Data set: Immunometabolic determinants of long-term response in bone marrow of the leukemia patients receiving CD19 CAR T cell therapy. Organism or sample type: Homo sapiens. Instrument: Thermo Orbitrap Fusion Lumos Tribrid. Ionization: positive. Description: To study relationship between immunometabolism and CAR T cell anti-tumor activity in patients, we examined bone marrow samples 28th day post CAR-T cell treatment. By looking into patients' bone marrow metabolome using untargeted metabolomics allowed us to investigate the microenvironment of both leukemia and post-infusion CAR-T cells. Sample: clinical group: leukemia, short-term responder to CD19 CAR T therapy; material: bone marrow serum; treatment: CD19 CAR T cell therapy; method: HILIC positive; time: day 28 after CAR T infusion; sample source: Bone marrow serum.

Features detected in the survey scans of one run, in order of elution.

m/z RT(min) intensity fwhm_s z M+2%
344.2795 5.11 1.4e6 15 - -
151.0965 5.11 3.5e5 77 - -
339.2893 5.11 2.9e5 44 - -
127.0866 5.11 2.2e5 11 - -
81.0447 5.12 1.5e6 6 - -
178.2899 5.13 1.3e6 5 - -
438.2981 5.13 4.2e5 24 1 -
502.3277 5.13 2.7e5 14 - -
127.0502 5.13 2.1e5 30 - -
364.1666 5.13 1.9e5 9 - -
221.1368 5.13 1.9e5 10 - -
187.0713 5.13 1.7e5 8 - -
191.1543 5.14 2.6e5 23 - -
225.1347 5.14 2.3e5 20 - -
81.0447 5.15 1.1e6 2 - -
226.0824 5.15 8.6e5 14 - -
414.3579 5.15 5.3e5 5 - -
157.1699 5.15 2.5e5 17 - -
192.1747 5.16 4.0e5 25 - -
197.1284 5.16 3.0e5 2 - -
253.1912 5.16 1.8e5 6 - -
422.3266 5.17 1.1e6 6 1 -
340.2482 5.17 4.9e5 11 - -
299.1620 5.17 3.2e5 26 - -
123.0804 5.17 2.3e5 6 - -
111.0916 5.18 4.3e5 45 - -
83.0603 5.19 2.0e6 5 - -
799.6675 5.19 4.3e5 5 - -
224.1759 5.20 2.9e5 33 - -
313.2743 5.20 2.2e5 3 - -
504.3423 5.20 1.9e5 9 - -
218.2115 5.20 1.7e5 18 - -
510.3551 5.21 1.9e6 31 - -
785.6519 5.21 1.3e6 5 1 -
787.6664 5.21 5.7e5 7 1 -
783.6366 5.21 2.5e5 4 - -
125.1073 5.22 1.8e6 6 - -
394.2950 5.22 1.7e6 4 1 -
386.3263 5.22 3.6e5 3 - -
358.2776 5.22 2.4e5 3 - -
